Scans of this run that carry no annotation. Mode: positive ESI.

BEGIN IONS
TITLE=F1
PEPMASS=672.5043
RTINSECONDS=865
313.267 100
507.393 43
241.138 20
269.169 17
177.122 15
149.128 14
314.272 14
95.084 12
121.098 9
239.231 9
297.161 9
159.112 9
113.057 9
209.114 8
479.362 8
109.098 8
273.181 8
93.067 7
508.399 7
85.063 7
131.083 7
267.154 7
195.135 7
147.114 7
587.456 7
295.184 6
133.101 6
83.085 6
365.226 5
81.069 5
107.085 5
79.051 5
149.095 5
467.364 5
291.189 5
105.068 5
END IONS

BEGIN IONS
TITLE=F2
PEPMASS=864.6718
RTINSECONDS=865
457.358 100
391.276 32
149.020 32
458.361 20
167.030 15
425.332 14
279.155 9
113.129 8
474.381 6
392.280 6
261.142 5
191.175 4
456.348 2
439.347 2
221.152 2
150.024 2
149.128 2
203.174 2
426.334 2
71.085 2
280.158 2
391.344 2
189.160 1
205.192 1
121.096 1
425.380 1
217.191 1
475.389 1
END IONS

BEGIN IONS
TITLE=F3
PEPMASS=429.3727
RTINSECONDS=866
205.191 100
411.354 48
219.207 23
95.084 22
109.099 22
191.176 13
149.129 12
219.170 12
163.144 12
123.114 12
412.357 11
206.193 11
189.160 11
177.160 10
211.165 10
237.180 9
207.171 9
225.181 8
135.115 8
223.165 7
155.104 7
329.276 7
413.332 7
301.245 6
205.156 6
137.128 5
217.190 5
247.201 5
175.144 5
111.113 5
81.069 5
201.159 5
193.155 5
187.144 5
203.175 5
137.094 5
END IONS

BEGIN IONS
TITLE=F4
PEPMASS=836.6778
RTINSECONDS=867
429.364 100
430.367 16
391.276 12
446.389 11
149.021 9
205.192 6
411.353 5
399.316 4
167.029 3
279.155 2
113.128 2
447.394 2
95.085 2
439.351 2
219.204 1
392.276 1
END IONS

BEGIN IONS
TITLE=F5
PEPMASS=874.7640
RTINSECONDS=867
429.365 100
446.388 21
430.367 17
205.191 6
411.352 4
459.372 3
399.317 3
447.397 3
476.398 2
219.207 2
458.361 2
109.097 2
457.355 1
441.356 1
191.177 1
END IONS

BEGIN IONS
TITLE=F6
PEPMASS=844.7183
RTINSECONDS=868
429.364 100
430.366 17
446.389 17
411.352 5
205.191 5
399.320 4
147.041 2
447.397 2
219.204 2
443.382 2
219.173 1
444.378 1
385.337 1
401.329 1
419.276 1
95.082 1
446.456 1
END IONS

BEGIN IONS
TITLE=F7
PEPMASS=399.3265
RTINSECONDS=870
205.191 100
239.231 66
177.159 48
193.116 41
137.130 34
191.175 31
95.083 30
149.131 30
109.097 28
195.135 26
247.163 25
123.115 20
125.092 19
206.195 19
235.167 19
207.133 19
147.113 18
163.147 18
261.179 18
181.119 16
221.148 16
107.082 15
381.310 15
121.099 15
135.113 13
111.113 12
96.086 10
143.106 10
153.086 9
161.128 9
81.068 9
263.194 9
203.176 8
289.207 8
173.127 8
303.219 8
END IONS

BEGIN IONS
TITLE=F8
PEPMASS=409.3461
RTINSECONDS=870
205.191 100
109.099 67
219.205 44
191.140 43
95.083 39
163.144 35
149.129 34
123.114 26
107.083 26
219.169 25
191.174 24
135.077 22
273.252 22
203.138 22
135.113 19
147.113 19
203.173 18
121.099 18
177.159 17
391.329 16
137.130 14
189.123 13
175.145 13
217.191 13
201.158 13
205.155 12
161.129 12
189.159 10
111.114 9
301.247 9
206.194 8
217.153 8
187.142 8
231.207 8
133.098 7
173.129 7
END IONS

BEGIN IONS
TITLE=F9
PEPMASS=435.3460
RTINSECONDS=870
417.327 100
391.349 95
375.318 49
151.072 38
418.330 24
319.293 22
193.083 20
393.328 17
392.354 16
167.066 16
137.057 16
153.052 14
359.289 10
347.285 10
111.113 10
376.321 10
97.099 9
343.293 8
205.191 8
165.087 7
347.323 7
399.317 6
95.084 6
163.070 5
109.101 5
127.070 5
125.057 5
125.128 5
419.340 5
361.301 5
373.339 5
389.331 5
83.085 4
152.077 4
151.105 4
163.112 4
END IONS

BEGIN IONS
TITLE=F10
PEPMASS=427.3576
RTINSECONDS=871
205.191 100
409.337 35
191.175 31
109.098 28
95.084 27
217.189 20
149.129 20
163.144 20
135.114 19
177.161 17
223.165 15
263.195 14
219.205 13
121.099 13
123.114 13
203.175 13
206.194 12
153.088 12
410.339 11
235.165 11
175.145 10
161.130 10
107.083 9
313.280 9
137.129 9
245.221 9
133.098 9
147.113 9
189.159 8
195.133 8
339.296 8
231.205 8
249.179 7
205.156 7
209.150 7
275.195 6
END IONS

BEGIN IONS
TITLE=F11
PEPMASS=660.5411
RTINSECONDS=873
313.267 100
467.363 86
591.488 79
573.475 56
335.251 45
123.114 26
592.491 21
261.215 20
353.263 17
109.097 17
468.363 16
314.271 13
239.230 13
643.463 10
95.084 10
81.068 10
574.475 10
279.227 9
135.117 8
243.205 7
453.351 7
336.250 6
331.275 5
155.102 5
229.137 5
141.126 5
133.096 5
351.249 5
607.483 4
83.085 4
173.114 4
149.130 4
121.098 4
93.065 4
317.243 4
137.126 4
END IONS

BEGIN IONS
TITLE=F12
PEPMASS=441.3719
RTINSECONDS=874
423.353 100
217.154 55
205.192 52
425.333 27
424.359 27
189.159 25
177.159 25
191.175 23
109.099 21
203.176 20
217.190 19
95.083 18
133.097 18
121.099 17
149.130 15
405.341 14
123.114 14
409.339 13
163.144 12
147.113 12
273.250 12
219.206 11
201.160 11
161.130 11
199.143 11
137.129 11
135.114 10
175.144 10
205.154 10
107.084 9
231.204 9
233.184 8
159.114 8
219.169 8
245.185 8
125.093 7
END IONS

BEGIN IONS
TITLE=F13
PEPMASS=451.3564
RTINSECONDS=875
433.359 100
377.277 81
287.195 60
109.098 39
213.123 31
323.267 31
95.082 31
419.322 27
231.131 26
167.066 26
363.321 24
159.112 21
157.104 20
165.160 20
335.266 20
157.115 18
151.146 18
171.112 17
434.362 17
415.350 16
255.171 16
299.197 16
378.279 16
313.210 16
409.304 15
225.123 15
115.073 14
435.322 14
123.114 14
245.150 13
137.129 13
157.096 13
295.235 12
285.179 11
81.067 11
288.191 11
END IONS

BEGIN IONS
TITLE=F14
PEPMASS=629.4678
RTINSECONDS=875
205.093 100
188.067 60
159.089 11
206.095 8
146.057 4
203.174 3
189.070 3
149.130 2
133.097 2
147.043 2
107.083 2
109.099 2
175.142 2
191.178 2
135.112 2
187.090 2
217.193 2
189.165 2
141.091 1
161.127 1
132.078 1
611.428 1
121.098 1
407.355 1
177.158 1
118.065 1
193.152 1
421.340 1
160.094 1
593.424 1
147.111 1
81.068 1
END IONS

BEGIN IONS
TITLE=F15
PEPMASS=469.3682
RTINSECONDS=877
451.348 100
452.351 26
377.277 16
211.129 13
157.120 11
437.333 11
205.191 10
409.301 9
441.363 9
197.113 8
235.165 7
231.133 6
109.098 6
191.176 6
263.158 6
121.098 5
247.163 5
245.149 5
395.283 5
115.072 5
261.177 5
219.204 5
217.191 4
123.114 4
115.036 4
225.124 4
221.147 4
203.176 4
299.192 4
287.194 4
151.145 4
137.129 4
419.323 4
335.265 4
177.161 4
257.147 4
END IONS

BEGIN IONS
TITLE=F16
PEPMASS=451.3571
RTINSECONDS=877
377.277 100
287.194 39
335.267 27
323.267 25
159.113 25
213.123 25
157.118 24
409.303 22
225.123 21
419.322 21
109.099 20
378.279 19
231.132 19
245.148 18
299.195 16
165.160 16
433.360 15
313.209 15
123.115 14
95.084 14
151.145 13
157.098 13
285.179 12
171.113 12
381.270 11
257.148 11
199.109 11
309.252 11
213.158 10
295.234 10
115.071 10
255.168 9
179.175 9
163.145 9
177.160 9
273.179 9
END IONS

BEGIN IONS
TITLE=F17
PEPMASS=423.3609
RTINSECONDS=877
405.343 100
217.154 85
381.306 49
205.192 44
191.177 39
245.221 33
217.189 32
121.098 30
205.153 28
109.098 28
133.098 27
137.129 26
149.129 26
189.161 26
231.205 22
161.129 22
199.146 22
203.174 21
406.346 21
404.341 21
95.083 21
163.145 19
177.159 18
219.207 17
201.160 17
173.127 16
219.172 15
147.115 15
193.156 14
159.113 14
245.184 14
215.176 14
135.114 13
187.144 13
203.138 13
175.147 12
END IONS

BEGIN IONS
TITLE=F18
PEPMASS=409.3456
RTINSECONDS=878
205.191 100
377.276 70
219.205 67
109.099 65
149.129 49
163.145 43
95.084 43
257.148 41
335.266 38
225.122 38
191.175 37
203.173 36
107.083 32
391.329 31
123.113 28
217.191 24
191.138 24
135.115 23
121.099 22
177.160 21
203.142 21
189.162 20
147.113 19
135.074 16
137.129 15
173.129 15
273.248 14
111.114 14
378.276 13
245.149 12
205.156 12
161.130 11
231.204 10
83.083 10
133.099 10
81.068 10
END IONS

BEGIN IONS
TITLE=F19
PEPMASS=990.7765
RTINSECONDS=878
451.347 100
469.357 99
205.190 47
235.164 25
377.276 22
452.352 21
470.360 16
441.365 14
109.098 14
209.148 14
221.148 14
287.193 13
231.132 13
335.268 12
95.084 12
191.178 10
225.125 10
177.159 10
261.178 9
453.363 9
123.114 9
157.117 9
323.268 8
115.071 8
161.128 8
409.300 7
163.144 7
171.114 7
147.114 7
504.393 7
245.147 7
121.100 6
419.319 6
159.114 6
257.151 6
213.122 6
END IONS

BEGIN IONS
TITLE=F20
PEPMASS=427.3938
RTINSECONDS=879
205.191 100
109.099 43
85.063 32
209.185 31
221.185 30
95.083 27
191.176 26
217.191 25
219.206 23
313.281 23
245.222 20
235.201 20
149.129 19
123.114 19
177.160 19
203.175 18
163.145 16
135.114 16
289.247 16
231.205 16
137.129 15
299.268 14
206.195 10
111.114 10
357.310 10
121.099 9
181.155 9
409.375 8
249.215 8
259.237 8
107.082 8
273.253 8
153.124 7
189.160 6
161.129 6
167.140 6
END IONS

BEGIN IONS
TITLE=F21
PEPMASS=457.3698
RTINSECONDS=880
441.362 100
439.347 56
397.337 54
205.190 50
423.352 42
440.352 33
425.332 26
421.337 24
109.098 23
191.175 21
422.340 16
203.175 16
189.160 15
95.084 14
149.130 13
398.342 13
179.139 12
217.191 12
163.144 12
219.205 11
177.160 10
123.115 9
135.113 9
121.098 8
147.113 8
161.129 8
137.131 7
201.158 7
107.084 7
221.148 7
231.204 7
175.145 6
393.340 6
167.104 6
205.154 5
181.119 5
END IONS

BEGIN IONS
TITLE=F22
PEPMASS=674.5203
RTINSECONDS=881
313.266 100
227.123 77
589.470 60
259.197 39
275.193 26
333.236 22
350.237 19
276.200 18
588.461 15
606.467 14
241.188 12
314.272 11
267.155 11
483.362 10
229.141 10
349.234 9
171.101 8
173.123 8
590.477 8
467.366 8
367.238 7
125.093 7
149.128 7
121.096 7
239.230 7
123.113 6
193.117 6
107.083 6
177.126 6
147.113 6
277.206 6
505.363 6
109.099 5
189.114 5
81.068 5
85.098 5
END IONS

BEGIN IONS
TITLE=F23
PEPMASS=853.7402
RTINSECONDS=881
427.384 100
427.349 68
428.387 20
205.191 18
428.356 18
191.175 16
85.063 16
209.186 15
217.190 14
203.175 10
409.373 8
313.282 8
109.099 7
95.085 6
231.204 5
219.206 5
149.130 5
221.184 5
113.093 5
135.114 5
299.264 4
237.178 4
163.144 4
189.158 4
123.113 4
223.164 4
223.200 4
425.332 4
235.201 4
153.089 4
181.154 4
177.160 3
147.114 3
357.307 3
192.179 3
107.086 3
END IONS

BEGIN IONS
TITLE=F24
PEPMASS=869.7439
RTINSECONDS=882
443.384 100
442.393 63
427.355 28
427.385 25
205.190 22
219.205 17
279.226 14
237.179 14
444.377 13
425.374 12
191.175 9
441.361 9
265.211 8
429.369 8
428.383 8
251.198 7
95.086 7
219.170 7
123.115 7
85.064 7
203.174 6
223.163 6
217.194 6
177.163 6
109.098 6
163.141 5
425.326 5
209.192 4
137.129 4
201.159 4
411.362 4
135.112 4
139.108 3
147.117 3
235.205 3
423.348 3
END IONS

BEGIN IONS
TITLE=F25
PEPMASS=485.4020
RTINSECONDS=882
469.356 100
437.332 44
425.368 35
191.175 31
451.348 21
189.161 12
443.394 10
217.191 10
426.371 9
205.189 9
109.097 8
95.082 8
203.175 8
467.346 8
201.158 7
161.132 7
149.130 7
163.143 6
177.158 6
121.099 6
123.116 6
323.324 5
205.156 5
219.208 5
237.179 5
407.357 5
233.187 5
135.112 5
133.098 4
467.391 4
419.323 4
449.332 4
187.143 4
263.198 4
467.403 4
217.158 4
END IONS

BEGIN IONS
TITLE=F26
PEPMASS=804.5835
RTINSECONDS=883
313.267 100
507.396 62
147.041 59
591.485 50
335.251 36
261.216 26
573.480 14
269.168 14
314.273 13
592.489 13
351.245 12
508.401 10
277.211 9
589.466 8
145.046 7
149.134 6
195.130 6
243.206 6
123.114 5
129.051 5
109.099 5
161.128 5
135.114 4
629.418 4
336.254 4
163.145 4
229.142 4
245.136 3
735.498 3
121.099 3
91.054 3
83.086 3
148.120 3
735.537 3
95.083 3
293.164 3
END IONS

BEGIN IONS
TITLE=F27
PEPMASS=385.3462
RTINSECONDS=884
205.191 100
111.078 33
95.084 30
109.099 28
179.139 21
165.123 20
123.114 18
163.144 14
149.129 14
219.205 13
177.159 10
206.194 10
191.176 10
135.114 10
193.154 10
97.063 9
137.129 9
217.189 9
167.139 9
221.184 8
111.115 7
203.174 7
287.269 6
151.145 5
161.130 5
121.098 5
81.069 5
181.153 5
275.231 5
231.206 4
207.207 4
207.169 4
367.324 4
151.109 4
175.144 3
189.161 3
END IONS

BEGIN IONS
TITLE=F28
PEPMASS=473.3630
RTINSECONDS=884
205.190 100
457.358 100
301.282 64
173.077 52
109.099 34
191.175 29
95.083 28
177.160 28
155.067 24
455.343 24
163.145 24
397.339 24
425.334 15
123.114 15
217.190 15
149.129 14
137.129 13
219.205 13
113.056 13
135.113 12
456.345 11
121.098 11
206.195 10
111.115 10
439.348 9
203.176 8
302.286 7
189.160 7
377.258 7
245.222 7
151.145 6
231.205 6
413.332 5
107.083 5
81.069 4
437.334 4
END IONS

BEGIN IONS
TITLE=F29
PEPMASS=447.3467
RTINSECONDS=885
387.317 100
429.333 65
429.355 62
405.327 53
388.321 42
430.332 36
430.365 31
411.352 23
369.307 18
181.046 16
109.099 11
335.323 11
406.331 10
412.356 10
205.190 10
95.082 9
191.176 9
431.351 9
177.158 9
111.113 8
123.042 8
169.044 8
205.118 7
137.132 6
123.113 6
386.340 6
203.173 6
135.112 6
191.103 5
163.145 5
206.192 5
83.084 5
121.097 5
124.118 5
277.280 5
137.056 5
END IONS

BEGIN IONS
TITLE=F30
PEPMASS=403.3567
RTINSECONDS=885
205.191 100
385.337 87
109.098 28
163.145 23
95.084 21
149.131 19
181.154 18
185.150 17
111.079 16
386.345 16
191.176 14
219.205 13
387.317 13
193.157 12
179.141 11
221.186 11
123.114 9
177.164 9
167.140 9
206.193 8
211.161 7
217.189 7
275.228 7
199.165 7
137.125 6
111.116 6
135.113 6
203.176 6
85.062 6
107.082 5
161.128 4
289.245 4
175.140 4
165.122 4
231.203 4
157.117 4
END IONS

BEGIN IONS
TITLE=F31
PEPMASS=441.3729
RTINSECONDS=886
423.354 100
424.357 24
235.164 19
123.114 12
245.185 9
179.175 9
405.341 7
205.191 7
109.098 5
227.174 5
121.098 4
203.175 4
191.175 4
195.170 3
95.083 3
223.164 3
151.144 3
161.129 3
269.220 3
217.191 3
187.144 3
179.140 3
189.159 3
205.154 3
163.144 2
193.156 2
236.168 2
175.145 2
217.155 2
149.130 2
219.205 2
406.346 2
173.129 2
285.215 2
177.159 2
231.171 2
END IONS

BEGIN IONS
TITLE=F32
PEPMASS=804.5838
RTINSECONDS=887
313.267 100
507.395 51
591.488 46
335.251 45
261.216 45
269.169 18
467.366 15
592.490 13
351.244 12
508.397 10
573.474 9
314.270 8
336.252 7
804.576 6
243.204 6
149.133 6
147.040 6
245.133 6
195.134 5
262.218 5
129.052 5
239.233 5
277.211 4
127.037 4
589.467 4
163.142 3
177.124 3
135.112 3
179.137 3
145.043 3
574.476 3
413.208 3
735.527 3
373.175 3
173.116 2
331.276 2
END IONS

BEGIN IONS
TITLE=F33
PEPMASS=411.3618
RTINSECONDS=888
219.206 100
163.145 60
165.124 52
205.191 49
147.113 49
109.099 43
149.129 36
393.343 33
95.083 29
123.113 24
247.236 23
175.144 18
193.154 18
205.154 14
191.174 12
137.129 11
220.209 11
135.114 11
177.160 11
203.174 10
261.251 10
189.161 9
121.098 9
191.140 9
187.144 9
173.129 8
394.345 8
161.130 7
353.313 7
111.114 6
201.159 6
107.083 6
137.093 6
151.144 5
229.192 5
81.068 5
END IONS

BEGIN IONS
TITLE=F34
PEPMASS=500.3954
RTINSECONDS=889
381.329 100
382.331 15
465.350 11
483.376 10
439.347 6
482.386 4
187.056 4
440.355 3
441.362 3
468.348 3
423.348 3
171.060 3
467.340 3
199.054 2
205.190 2
83.059 2
466.358 2
88.072 2
189.159 2
464.383 2
191.175 2
121.099 2
123.115 2
109.097 2
177.161 1
203.177 1
482.441 1
135.112 1
125.133 1
99.042 1
484.368 1
217.191 1
95.083 1
149.127 1
451.311 1
97.101 1
END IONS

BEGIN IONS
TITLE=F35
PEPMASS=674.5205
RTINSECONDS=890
313.267 100
241.139 40
467.362 37
589.470 24
259.200 22
479.362 13
95.083 11
314.268 11
155.102 10
109.099 10
139.108 9
275.195 9
239.230 9
349.228 9
241.189 9
229.138 8
468.367 8
333.238 8
121.097 7
255.154 7
137.092 7
313.315 7
283.148 7
209.111 6
93.069 6
119.083 6
590.474 6
367.239 6
227.122 6
239.124 5
135.113 5
350.236 5
147.116 5
163.108 5
178.131 5
173.119 5
END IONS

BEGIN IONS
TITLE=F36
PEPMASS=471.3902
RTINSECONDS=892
455.342 100
437.329 52
149.129 38
205.192 37
203.138 30
453.373 28
109.100 23
203.172 22
177.159 21
135.114 20
231.203 20
421.336 19
187.108 19
413.335 18
191.176 18
121.098 17
123.114 17
95.083 16
235.201 15
137.129 14
419.325 14
213.120 14
219.208 14
231.133 13
411.354 13
189.160 13
439.347 12
409.338 12
161.129 11
205.118 11
185.129 11
147.114 10
163.145 10
107.083 10
151.146 9
454.378 9
END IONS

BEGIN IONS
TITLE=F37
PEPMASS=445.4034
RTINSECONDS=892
427.384 100
205.191 94
427.352 79
387.353 54
428.353 52
109.099 40
219.206 35
85.063 33
191.175 29
163.145 29
95.084 28
429.359 28
177.160 25
123.114 24
149.129 23
221.185 23
209.186 21
137.129 21
385.338 20
203.175 18
217.190 17
103.073 17
151.145 16
135.115 16
167.140 16
245.220 14
261.250 13
231.205 13
181.155 13
388.358 12
235.201 12
206.195 11
289.246 11
121.098 11
111.114 10
139.109 10
END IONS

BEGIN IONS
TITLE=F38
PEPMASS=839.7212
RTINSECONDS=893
413.333 100
427.349 30
414.335 19
428.356 6
205.191 3
85.063 3
209.185 2
217.188 2
191.178 2
235.199 1
245.222 1
203.176 1
95.083 1
113.094 1
109.097 1
END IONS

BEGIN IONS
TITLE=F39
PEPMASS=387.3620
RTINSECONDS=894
205.191 100
219.206 62
109.099 47
95.083 46
163.144 36
123.114 25
177.160 22
149.128 21
191.174 19
231.205 18
217.190 17
137.131 15
206.193 14
121.098 13
135.113 12
151.146 12
195.169 11
291.262 10
277.244 10
169.156 10
179.174 10
369.333 9
220.209 8
81.069 8
111.113 8
85.062 8
167.136 8
181.153 7
125.128 6
223.194 6
193.191 6
287.269 5
110.101 5
97.063 5
97.098 5
259.232 5
END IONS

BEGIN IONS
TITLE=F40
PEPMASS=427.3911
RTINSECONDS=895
205.191 100
217.190 55
191.175 39
109.099 38
203.175 32
95.084 27
209.185 22
219.206 21
221.186 21
149.128 20
177.160 18
409.338 18
163.144 17
137.129 16
153.087 16
245.220 15
235.201 14
123.115 13
121.098 12
206.193 12
135.113 12
85.063 12
231.206 12
223.164 10
313.284 10
189.159 9
301.284 8
111.115 8
107.083 7
175.143 7
139.108 7
151.144 7
273.250 7
161.128 6
317.276 6
147.112 6
END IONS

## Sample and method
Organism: Euphorbia platyclada
Instrument: Maxis II q-TOF
Preparation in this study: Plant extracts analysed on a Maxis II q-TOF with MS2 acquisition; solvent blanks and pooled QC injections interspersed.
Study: Various plant parts
